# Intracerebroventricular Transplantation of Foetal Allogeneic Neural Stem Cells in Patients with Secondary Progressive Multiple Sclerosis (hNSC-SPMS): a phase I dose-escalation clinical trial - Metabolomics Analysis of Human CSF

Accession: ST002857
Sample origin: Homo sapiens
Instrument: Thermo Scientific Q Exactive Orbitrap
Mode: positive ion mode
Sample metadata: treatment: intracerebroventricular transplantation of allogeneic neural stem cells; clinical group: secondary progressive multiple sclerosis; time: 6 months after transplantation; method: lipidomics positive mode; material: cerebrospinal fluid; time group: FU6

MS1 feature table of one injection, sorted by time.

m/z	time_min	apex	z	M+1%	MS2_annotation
290.0429	0.36	4.0e5	-	-
866.9803	0.36	3.9e5	-	-
723.0397	0.36	3.7e5	-	-
680.9280	0.36	3.7e5	-	-
328.8706	0.36	3.5e5	-	-
534.9895	0.36	3.1e5	-	-
820.8906	0.36	3.0e5	-	-
231.6642	0.36	3.0e5	-	-
368.9463	0.36	2.9e5	-	-
254.9827	0.36	2.9e5	-	-
670.9400	0.36	2.8e5	-	-
292.9594	0.38	9.0e6	1	6
456.9655	0.38	3.4e6	1	11
128.9535	0.38	2.8e6	-	-
374.9625	0.38	2.8e6	1	9
339.0541	0.38	2.0e6	1	16
250.9489	0.38	9.7e5	-	-
308.9334	0.38	6.9e5	-	-
332.9518	0.38	6.5e5	-	-
144.9274	0.38	6.2e5	-	-
144.9848	0.38	6.0e5	-	-
316.9205	0.38	5.4e5	-	-
414.9547	0.38	4.7e5	-	-
496.9578	0.38	4.1e5	-	-
390.9104	0.38	3.8e5	-	-
480.9269	0.38	3.7e5	-	-
398.9235	0.38	3.7e5	-	-
308.9076	0.38	3.7e5	-	-
644.9324	0.38	3.5e5	-	-
620.8883	0.38	3.0e5	-	-
562.9295	0.38	3.0e5	-	-
472.9397	0.38	3.0e5	-	-
633.1495	0.38	3.0e5	1	65
472.9137	0.38	3.0e5	-	-
265.0353	0.40	5.0e5	-	-
355.0281	0.40	4.1e5	-	-
263.0560	0.42	5.2e6	-	-
473.2641	0.49	3.0e7	1	29
453.1667	0.49	2.7e7	1	27
415.2109	0.49	2.2e7	1	27
437.1929	0.49	2.1e7	1	27
867.3700	0.49	4.2e6	1	53
432.2376	0.49	4.0e6	1	26
851.3961	0.49	1.8e6	1	54
329.0066	0.49	1.1e6	1	17
247.0037	0.49	8.1e5	1	13
281.1380	0.49	7.3e5	1	17	C15H21O5+
502.3157	0.49	5.6e5	1	32
262.9815	0.49	3.8e5	-	-
519.1961	0.49	3.7e5	1	25
344.9842	0.51	6.4e5	-	-
493.0127	0.51	5.0e5	1	24
411.0098	0.51	4.8e5	1	21
413.0726	0.64	5.6e5	1	28
429.0466	0.64	3.1e5	1	27
263.0559	0.66	3.7e6	-	-
285.0378	0.66	5.6e5	-	-
265.0528	0.66	3.8e5	-	-
264.0553	0.68	5.1e5	1	9
323.0645	0.68	3.5e5	1	27
223.0634	0.76	2.2e7	-	-
337.0744	0.76	1.6e7	1	23
297.0821	0.76	9.2e6	-	-
299.0614	0.76	4.9e6	-	-
225.0426	0.76	4.5e6	1	2
224.0624	0.76	2.9e6	1	8
283.1208	0.76	2.7e6	-	-
315.0925	0.76	2.6e6	-	-
341.1082	0.76	2.5e6	1	19
225.0601	0.76	2.3e6	1	4
353.0484	0.76	2.1e6	1	21
298.0814	0.76	1.7e6	-	-
281.0505	0.76	1.7e6	-	-
264.0899	0.76	1.5e6	-	-
227.0218	0.76	1.4e6	-	-
332.1191	0.76	1.4e6	-	-
248.0586	0.76	1.3e6	-	-
299.0785	0.76	1.2e6	1	13
285.1001	0.76	1.1e6	-	-
250.0378	0.76	1.0e6	-	-
322.0773	0.76	9.4e5	1	20
300.0604	0.76	8.7e5	-	-
229.0011	0.76	8.1e5	-	-
301.0580	0.76	6.7e5	-	-
287.0793	0.76	6.0e5	-	-
226.0417	0.76	5.8e5	1	8
252.0171	0.76	5.2e5	-	-
316.0919	0.76	5.0e5	-	-
269.0688	0.76	5.0e5	-	-
267.0896	0.76	4.8e5	-	-
207.0315	0.76	4.1e5	-	-
317.0893	0.76	3.6e5	1	15
289.0586	0.76	3.4e5	-	-
284.1207	0.76	3.2e5	-	-
359.0562	0.76	3.2e5	1	23
333.1183	0.76	3.0e5	-	-
282.0497	0.76	3.0e5	-	-
453.1668	0.78	1.1e7	1	27
867.3701	0.78	1.4e6	1	55
281.1380	0.78	9.4e5	1	14
851.3962	0.78	8.6e5	1	55
439.1992	0.78	3.6e5	1	10
846.4404	0.78	3.4e5	1	48
473.2640	0.80	3.0e7	1	29
415.2109	0.80	2.8e7	1	27
432.2376	0.80	5.1e6	1	27
460.2688	0.80	2.3e6	1	30
502.3157	0.80	9.6e5	1	33
165.0508	0.80	8.5e5	1	12
446.2531	0.80	4.0e5	1	27
397.2006	0.80	3.2e5	1	26
225.1081	0.85	5.9e5	-	-
413.0729	1.04	2.9e5	1	28
181.0283	1.11	4.4e5	-	-
337.0746	1.17	1.1e7	1	22
315.0926	1.17	3.5e6	-	-
332.1192	1.17	1.9e6	-	-
353.0486	1.17	1.3e6	1	18
316.0921	1.17	7.0e5	-	-
317.0894	1.17	4.7e5	1	14
333.1185	1.17	3.8e5	-	-
397.0832	1.17	3.3e5	1	37
271.0481	1.19	7.4e5	-	-
228.0210	1.19	6.3e5	1	8
249.0575	1.19	5.2e5	-	-
331.1055	1.19	4.8e5	-	-
329.1263	1.19	4.4e5	1	19
251.0367	1.19	4.1e5	-	-
230.0004	1.19	3.7e5	-	-
252.0348	1.19	3.2e5	-	-
223.0635	1.21	6.3e7	-	-
297.0822	1.21	6.1e7	1	23
389.1112	1.21	4.1e7	1	32
371.1008	1.21	3.1e7	1	31
299.0615	1.21	2.9e7	-	-
411.0932	1.21	2.4e7	1	31
281.0506	1.21	1.5e7	-	-
225.0427	1.21	1.4e7	-	-
341.1083	1.21	1.4e7	1	22
209.1022	1.21	9.6e6	1	6
355.0695	1.21	8.0e6	1	26
224.0626	1.21	8.0e6	1	10
322.0774	1.21	6.8e6	-	-
225.0602	1.21	6.5e6	1	4
283.1209	1.21	6.1e6	-	-
300.0609	1.21	5.6e6	-	-
227.0219	1.21	4.6e6	-	-
248.0587	1.21	4.2e6	1	3
427.0672	1.21	4.2e6	1	29
149.0448	1.21	4.0e6	1	5
301.0581	1.21	3.8e6	-	-
211.0815	1.21	3.8e6	1	6
167.0553	1.21	3.5e6	-	-
264.0900	1.21	3.1e6	1	5
250.0379	1.21	3.0e6	-	-
190.0713	1.21	2.8e6	1	6
285.1002	1.21	2.6e6	-	-
282.0496	1.21	2.6e6	-	-
229.0012	1.21	2.4e6	-	-
191.0916	1.21	2.3e6	1	6
151.0240	1.21	2.2e6	-	-
406.1379	1.21	2.1e6	1	32
283.0475	1.21	1.8e6	-	-
226.0420	1.21	1.8e6	1	9
434.1691	1.21	1.7e6	1	33
287.0795	1.21	1.7e6	-	-
169.0346	1.21	1.7e6	-	-
283.0303	1.21	1.7e6	-	-
192.0505	1.21	1.6e6	-	-
207.0315	1.21	1.6e6	-	-
252.0172	1.21	1.5e6	-	-
251.1491	1.21	1.5e6	-	-
323.0767	1.21	1.3e6	-	-
338.1086	1.21	1.3e6	1	24
227.0394	1.21	1.3e6	-	-
269.0689	1.21	1.3e6	-	-
267.0896	1.21	1.2e6	-	-
289.0588	1.21	8.8e5	-	-
210.1017	1.21	8.7e5	1	9
324.0738	1.21	8.2e5	1	24
359.1188	1.21	7.7e5	1	21
266.0692	1.21	6.9e5	-	-
284.1209	1.21	6.7e5	1	14
193.0710	1.21	6.2e5	-	-
285.1173	1.21	6.0e5	-	-
420.1535	1.21	5.3e5	1	34
302.0571	1.21	5.2e5	-	-
357.1395	1.21	4.8e5	-	-
213.0608	1.21	4.7e5	-	-
229.0188	1.21	4.4e5	-	-
471.1018	1.21	4.2e5	1	45
393.1051	1.21	4.2e5	-	-
150.0443	1.21	4.0e5	-	-
375.0938	1.21	3.9e5	-	-
174.0400	1.21	3.6e5	-	-
286.0989	1.21	3.5e5	-	-
343.0891	1.21	3.5e5	-	-
265.0895	1.21	3.3e5	-	-
285.0095	1.21	3.3e5	-	-
179.8774	1.21	3.2e5	-	-
